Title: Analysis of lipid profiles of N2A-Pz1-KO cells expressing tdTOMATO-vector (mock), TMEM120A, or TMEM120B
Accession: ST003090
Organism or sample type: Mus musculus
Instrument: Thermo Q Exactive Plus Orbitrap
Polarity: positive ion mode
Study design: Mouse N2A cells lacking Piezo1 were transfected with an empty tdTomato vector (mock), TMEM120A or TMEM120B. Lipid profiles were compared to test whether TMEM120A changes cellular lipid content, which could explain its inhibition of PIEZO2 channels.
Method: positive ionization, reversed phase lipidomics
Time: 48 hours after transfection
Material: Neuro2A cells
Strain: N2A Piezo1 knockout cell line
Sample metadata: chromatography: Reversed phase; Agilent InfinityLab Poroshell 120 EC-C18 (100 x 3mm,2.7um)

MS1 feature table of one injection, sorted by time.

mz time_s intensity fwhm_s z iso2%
277.2134 611 3.2e5 10 - -
495.3274 611 3.1e5 11 - -
711.3973 611 2.1e5 12 - -
319.2629 611 1.9e5 13 - -
322.2712 611 1.8e5 11 - -
674.4620 611 1.7e5 10 1 -
315.2526 611 1.6e5 14 - -
255.2315 612 9.0e5 13 1 -
406.3523 612 1.7e5 19 - -
682.4650 612 7.9e5 30 - -
300.2893 612 6.7e5 13 - -
680.4491 612 6.2e5 13 1 -
379.2839 612 4.1e5 13 1 -
425.2658 612 2.1e5 11 1 -
488.3110 612 1.6e5 13 - -
396.3105 613 9.8e5 12 1 -
401.2658 613 8.6e5 13 1 -
710.3939 613 4.3e5 13 - -
377.2658 613 3.7e5 12 - -
513.3869 613 1.6e5 11 2 -
686.5406 614 6.8e5 12 1 10
289.2733 614 4.1e5 14 1 -
411.3077 614 2.4e5 17 - -
372.3105 615 4.2e5 16 - -
311.2550 615 3.6e5 13 1 -
257.1896 615 3.3e5 17 1 -
309.2756 615 2.1e5 13 - -
556.3394 616 6.6e5 20 1 -
427.3891 616 3.5e5 13 1 -
524.3543 616 2.6e5 13 - -
524.3889 616 2.6e5 10 - -
457.3496 616 1.6e5 11 - -
496.3759 617 6.1e5 11 1 -
566.3448 617 2.0e5 13 - -
355.2839 617 1.8e5 13 - -
452.3942 618 1.3e6 16 1 -
798.5121 618 3.1e5 29 1 -
640.4541 618 2.8e5 11 1 -
562.3265 618 2.6e5 10 - -
554.3443 618 2.4e5 12 - -
287.2365 618 7.4e5 12 1 9
307.2265 618 4.3e5 12 1 -
466.4252 618 2.5e5 12 1 -
631.3299 618 2.3e5 13 - -
636.4594 618 1.7e5 18 - -
375.3101 618 1.7e5 8 - -
424.3781 618 1.6e5 8 - -
278.2451 619 1.5e6 12 1 -
642.5145 619 8.6e5 11 - -
628.3556 619 3.7e5 7 1 -
662.4020 619 3.0e5 13 1 -
574.3863 619 2.3e5 22 1 -
269.2260 619 2.1e5 13 - -
400.3782 619 2.1e5 18 - -
301.3209 620 2.6e5 11 - -
357.3835 620 2.5e5 11 1 -
347.2940 620 2.3e5 11 1 -
305.2473 621 3.8e5 16 1 -
295.2630 621 2.4e5 21 - -
583.3847 621 1.8e5 10 - -
371.3992 621 1.8e5 14 - -
267.2288 621 1.7e5 17 - -
356.3519 621 1.6e5 51 - -
335.2552 621 1.6e5 16 - -
580.3605 622 4.0e5 17 - -
643.5180 622 3.4e5 12 - -
694.4647 623 4.1e5 12 - -
708.4804 623 3.6e5 27 1 -
650.4386 623 2.8e5 12 - -
504.3062 624 1.7e6 12 1 3
408.3679 624 8.4e5 16 1 -
271.2053 624 4.9e5 13 1 -
330.2998 624 3.3e5 21 - -
478.4465 624 1.8e5 16 - -
706.4648 624 1.7e5 17 - -
598.4884 625 9.5e5 12 1 6
876.6609 625 1.9e5 12 - -
344.2616 625 1.7e5 11 - -
718.4624 626 9.7e5 10 1 8
664.4540 626 4.5e5 15 1 -
554.3214 626 3.3e5 22 1 -
326.3050 626 3.2e5 12 1 -
832.6348 626 2.5e5 11 1 -
526.2877 626 2.5e5 14 1 -
520.3398 626 2.4e5 23 1 -
321.2424 628 5.6e5 11 1 -
747.5334 628 2.6e5 7 2 -
284.2943 628 1.8e5 13 - -
654.4700 628 1.6e5 13 - -
427.2817 628 1.8e5 12 - -
620.3916 629 1.9e5 13 - -
435.3466 629 1.9e5 13 - -
554.4622 630 1.1e6 12 1 -
422.3472 630 3.1e5 13 1 -
367.3203 630 2.6e5 18 - -
422.3261 630 2.5e5 13 - -
332.3155 630 2.4e5 16 - -
621.3099 630 2.4e5 12 - -
434.4200 630 1.9e5 18 - -
487.3601 631 9.5e5 11 1 -
427.3027 631 4.2e5 13 1 -
482.4047 631 3.7e5 12 1 -
465.3783 631 2.8e5 11 1 -
725.5201 631 2.6e5 12 2 -
788.6084 631 2.5e5 12 1 -
405.3207 631 1.8e5 15 - -
703.5071 632 3.9e5 9 2 -
325.2134 633 2.4e5 13 - -
320.2581 634 6.7e5 11 1 -
374.3069 634 2.0e5 11 - -
296.2581 634 5.7e5 11 1 -
376.3417 634 3.7e5 13 1 -
744.5824 634 3.0e5 11 1 -
301.2133 634 2.8e5 12 1 -
379.2620 634 2.8e5 13 - -
239.2366 634 2.1e5 14 - -
681.4939 635 5.5e5 9 2 -
315.2890 635 3.6e5 16 1 -
744.4780 635 3.3e5 15 1 -
369.2397 636 2.7e5 13 1 -
668.4494 636 1.6e5 12 1 -
510.4358 637 1.0e6 13 1 -
327.3366 637 6.8e5 13 1 -
337.2708 637 4.6e5 19 1 -
690.4694 637 2.3e5 26 1 -
552.3033 639 5.9e5 19 1 -
659.4810 639 4.9e5 11 2 -
558.3549 639 4.5e5 13 1 -
678.4698 639 4.0e5 18 1 -
283.2740 639 3.3e5 14 1 -
666.4702 639 1.7e5 13 1 -
738.4615 639 2.4e5 11 1 -
654.3680 639 2.3e5 10 1 -
668.4857 639 2.0e5 17 1 -
724.4461 639 1.8e5 13 1 -
700.5562 640 3.1e5 13 1 -
314.3049 641 4.3e5 14 1 -
320.3156 641 2.9e5 13 1 -
637.4679 642 4.8e5 12 2 -
325.2708 642 2.0e5 10 - -
538.3863 643 3.7e5 14 - -
401.3410 643 2.3e5 19 - -
285.2209 643 2.2e5 13 - -
321.2785 643 2.0e5 10 - -
303.2890 644 3.8e5 12 1 -
403.2815 644 2.8e5 18 1 61
594.3761 644 2.3e5 12 - -
358.3099 644 2.2e5 11 1 -
584.4281 644 1.3e6 13 1 6
466.4099 644 8.7e5 12 1 -
576.4019 644 5.8e5 14 1 -
615.4547 644 4.8e5 9 2 -
381.2995 644 1.7e5 19 - -
562.3501 644 1.6e5 12 1 -
386.3254 645 9.5e5 12 1 -
398.3261 645 3.9e5 21 - -
656.5302 645 3.6e5 13 1 -
339.2890 646 9.7e5 14 1 -
381.3700 646 8.3e5 12 1 -
331.2239 646 6.0e5 13 - -
364.3432 646 5.7e5 13 1 -
308.2341 646 4.1e5 11 - -
402.3574 646 3.6e5 13 1 -
307.2264 646 3.2e5 12 1 -
347.2188 646 2.0e5 13 - -
606.4101 647 2.4e5 13 - -
568.4931 648 9.9e5 11 1 9
449.3619 648 6.0e5 10 1 -
265.2522 648 5.7e5 13 1 -
526.4463 648 2.5e5 13 1 -
710.4963 648 2.5e5 19 1 -
662.4019 648 1.7e5 13 1 -
439.3197 649 9.1e5 12 1 -
310.2453 649 8.0e5 11 1 -
582.5087 649 7.8e5 13 1 -
434.3641 649 3.6e5 12 1 -
457.3299 649 3.5e5 13 1 -
464.4306 649 2.2e5 9 1 -
477.3933 649 1.7e5 10 - -
368.4247 649 1.0e6 13 1 -
478.4462 649 9.2e5 13 1 6
466.3289 649 6.1e5 11 1 -
417.3358 649 3.7e5 12 1 -
429.2973 649 3.3e5 14 - -
504.4425 649 3.1e5 10 1 -
438.3233 649 2.4e5 12 - -
462.3955 649 2.1e5 9 - -
493.4653 649 1.7e5 12 - -
450.4148 649 1.6e5 11 - -
297.2784 650 1.3e6 13 1 -
593.4416 650 4.2e5 11 - -
490.3265 650 4.1e5 13 1 -
612.5040 650 3.5e5 13 - -
503.3704 650 1.9e5 11 - -
422.3834 651 8.1e5 12 1 -
571.4285 651 5.6e5 8 2 -
556.3369 651 4.3e5 13 1 -
682.5011 652 1.6e6 12 1 10
492.4618 652 5.0e5 12 - -
1124.8237 652 1.8e5 10 1 -
448.3627 653 3.7e5 12 - -
704.4840 653 2.9e5 13 1 -
239.2245 653 2.7e5 36 - -
536.4070 653 2.2e5 13 1 -
549.4156 654 4.4e5 9 2 -
252.2278 654 2.0e5 58 - -
266.2435 654 1.6e5 59 - -
1080.7975 655 1.7e5 10 1 -
487.4466 655 1.4e6 11 1 5
229.1989 655 3.2e5 13 - -
432.3874 655 2.3e5 12 - -
436.3783 656 7.0e5 13 1 -
441.3336 656 2.4e5 14 - -
506.4567 656 2.3e5 13 - -
225.2089 657 3.2e5 79 - -
464.4096 657 1.8e5 13 1 -
568.4780 658 3.7e5 12 1 -
1036.7715 658 2.4e5 11 1 -
554.3393 658 2.4e5 13 1 -
453.2185 658 2.2e5 13 1 -
692.4855 659 1.2e6 12 1 8
402.3211 659 5.7e5 13 1 -
386.3988 659 3.6e5 11 1 -
527.4026 659 3.0e5 11 2 -
355.2991 659 2.6e5 11 - -
407.2766 660 4.5e5 12 1 -
540.3235 660 2.5e5 16 - -
504.4619 660 1.6e5 14 1 -
417.3570 660 1.2e6 14 1 -
708.5168 660 3.8e5 13 1 -
360.2740 660 3.3e5 24 - -
465.3354 660 2.2e5 12 1 -
378.3574 661 3.8e5 14 1 -
462.4148 661 3.3e5 14 1 -
367.2031 661 1.8e5 10 - -
582.3762 662 3.5e5 12 - -
992.7450 662 2.8e5 13 1 20
505.3894 662 2.6e5 11 2 -
325.2110 663 1.1e6 13 1 -
298.2738 663 4.4e5 12 - -
577.1708 664 4.5e5 11 1 -
524.4519 664 4.1e5 11 1 -
303.2290 665 7.4e5 10 1 -
328.3206 665 6.8e5 11 - -
349.2108 665 3.1e5 11 - -
407.2142 665 1.7e5 15 - -
343.2031 665 1.7e5 9 - -
319.2240 665 1.6e5 13 - -
708.4804 665 5.6e5 13 1 -
483.3762 665 2.1e5 10 2 -
305.2445 666 4.2e5 9 1 -
948.7186 666 3.6e5 13 1 18
300.2894 667 1.0e6 12 1 -
283.2628 667 9.3e5 12 1 -
608.3917 667 2.9e5 16 - -
405.2971 667 2.8e5 14 - -
329.3240 667 1.6e5 10 - -
400.3418 668 3.5e5 16 1 -
560.3706 668 2.2e5 21 1 -
299.2578 668 1.9e5 14 - -
431.3839 670 8.9e5 14 1 -
750.5273 670 8.8e5 29 1 -
244.1904 670 5.6e5 18 1 -
904.6921 670 4.2e5 12 - -
574.3839 670 3.9e5 8 1 -
299.2940 670 3.5e5 13 - -
336.3381 670 2.2e5 12 - -
408.3080 671 1.2e6 13 - -
718.5010 671 6.2e5 14 1 10
355.2604 671 4.5e5 10 1 -
383.2934 671 3.7e5 11 1 -
348.3467 671 2.7e5 12 - -
406.3522 671 1.4e6 12 1 -
655.5840 671 1.1e6 9 1 9
353.3044 671 4.6e5 12 1 -
480.4254 671 3.2e5 13 1 -
270.2424 671 3.2e5 12 - -
459.4152 671 2.5e5 12 1 -
411.3076 672 1.1e6 13 1 -
362.3623 672 1.0e6 13 1 -
905.6954 672 2.2e5 12 1 -
361.3307 672 1.9e5 10 - -
377.3366 672 1.6e5 11 - -
329.3522 674 8.3e5 13 1 -
622.5738 674 5.1e5 8 1 -
510.3551 675 4.8e5 13 1 -
860.6658 675 4.8e5 12 1 16
427.3389 675 4.0e5 10 1 -
562.3499 675 2.4e5 13 1 -
371.3991 676 1.8e5 10 - -
315.3367 676 1.6e5 13 - -
578.4176 678 1.4e6 17 - -
349.2925 678 6.9e5 17 1 -
816.6398 679 5.7e5 11 1 -
455.3338 679 2.5e5 12 - -
353.2446 680 1.1e6 16 1 -
600.3995 680 3.0e5 14 1 -
400.4145 680 2.0e5 13 - -
986.4876 680 1.6e5 10 1 -
388.3780 681 5.5e5 13 1 -
972.4720 681 2.1e5 8 1 -
405.3570 681 1.9e5 14 - -
432.3679 681 2.9e5 12 - -
351.3227 681 2.7e5 13 1 -
450.3785 681 2.4e5 14 1 -
483.3465 681 2.4e5 14 1 -
567.5818 681 1.9e5 13 1 -
374.3624 681 1.6e5 13 - -
734.4960 682 7.1e5 14 1 -
746.4937 682 5.1e5 8 1 -
409.3098 682 4.9e5 12 1 -
579.4210 682 4.7e5 17 - -
902.3940 682 4.4e5 11 1 20
776.5797 682 3.5e5 13 1 -
772.5093 682 2.8e5 9 1 -
907.3492 682 2.7e5 10 1 -
383.3515 682 2.6e5 13 - -
417.3360 682 2.4e5 20 - -
886.3702 682 2.1e5 12 - -
427.3204 682 1.6e5 8 - -
386.3432 683 1.1e6 8 1 -
391.2985 683 7.5e5 9 1 -
324.2894 683 5.2e5 15 1 -
401.3733 683 3.8e5 12 1 -
385.3467 683 3.5e5 8 1 73
458.3988 683 2.5e5 15 1 -
390.3022 683 1.9e5 9 - -
376.3054 683 1.9e5 13 - -
298.3101 684 1.7e6 10 1 -
710.5325 684 1.2e6 11 1 11
772.6137 684 7.6e5 10 1 12
375.1563 684 6.5e5 19 1 -
732.5146 684 5.6e5 10 1 -
383.3626 684 4.5e5 10 1 -
320.2920 684 4.4e5 8 - -
372.2927 684 2.7e5 11 - -
266.1723 684 2.3e5 18 - -
565.3497 684 2.2e5 11 - -
449.3022 684 2.0e5 10 - -
756.4780 684 2.0e5 11 1 -
304.2607 684 1.9e5 18 - -
775.5670 684 1.7e5 11 - -
332.2920 685 8.4e5 10 - -
560.3943 685 5.0e5 10 1 -
885.3669 685 3.5e5 11 - -
367.3355 685 2.1e5 10 1 -
431.2453 685 1.8e5 12 - -
301.2111 686 1.5e6 12 - -
678.5062 686 5.9e5 10 1 -
335.2552 686 2.0e5 10 - -
355.3680 686 2.0e5 13 - -
478.1776 686 1.9e5 11 - -
267.2679 686 1.8e5 13 - -
477.3935 686 1.6e5 11 - -
343.2841 686 1.6e5 10 - -
696.5173 686 1.6e5 11 - -
341.3048 686 1.5e6 13 1 -
402.3382 686 1.3e6 8 1 -
382.3004 686 1.2e6 12 1 -
407.2936 686 8.2e5 10 1 -
841.5068 686 7.8e5 12 1 14
487.3754 686 7.5e5 9 1 -
337.2709 686 6.0e5 13 1 -
482.4201 686 4.1e5 10 1 -
774.5637 686 3.6e5 12 - -
406.2971 686 2.3e5 9 - -
863.4887 686 2.1e5 13 1 -
650.4386 686 1.9e5 13 - -
383.3304 687 7.0e5 12 1 11
461.3985 687 5.6e5 10 1 -
311.3133 687 5.5e5 12 - -
337.1043 687 3.7e5 22 - -
774.5254 687 2.8e5 9 - -
721.5204 687 2.7e5 9 - -
459.3253 687 2.3e5 15 - -
446.3467 687 1.8e5 10 - -
333.2953 687 1.8e5 11 - -
383.2133 687 1.7e5 14 - -
558.3527 688 1.1e6 18 1 -
460.3629 688 9.6e5 13 1 -
728.5877 688 8.8e5 11 1 12
365.1356 688 4.3e5 23 - -
604.4332 688 2.8e5 13 1 -
516.4258 688 2.6e5 13 - -
552.4984 688 2.5e5 13 - -
355.2840 688 2.2e5 11 - -
488.3941 688 2.1e5 17 - -
430.3696 688 2.0e5 8 - -
397.2711 688 1.7e5 13 - -
302.2144 689 2.6e5 11 - -
392.3730 689 2.5e5 12 - -
580.3346 689 1.9e5 26 - -
365.3134 689 1.8e5 13 - -
311.3054 690 4.8e5 11 1 -
404.3731 690 3.6e5 13 1 -
510.4515 690 2.8e5 14 1 -
502.4099 691 6.3e5 15 1 -
425.3047 691 4.3e5 11 1 -
736.5482 691 2.9e5 19 1 -
748.5485 691 2.5e5 16 1 -
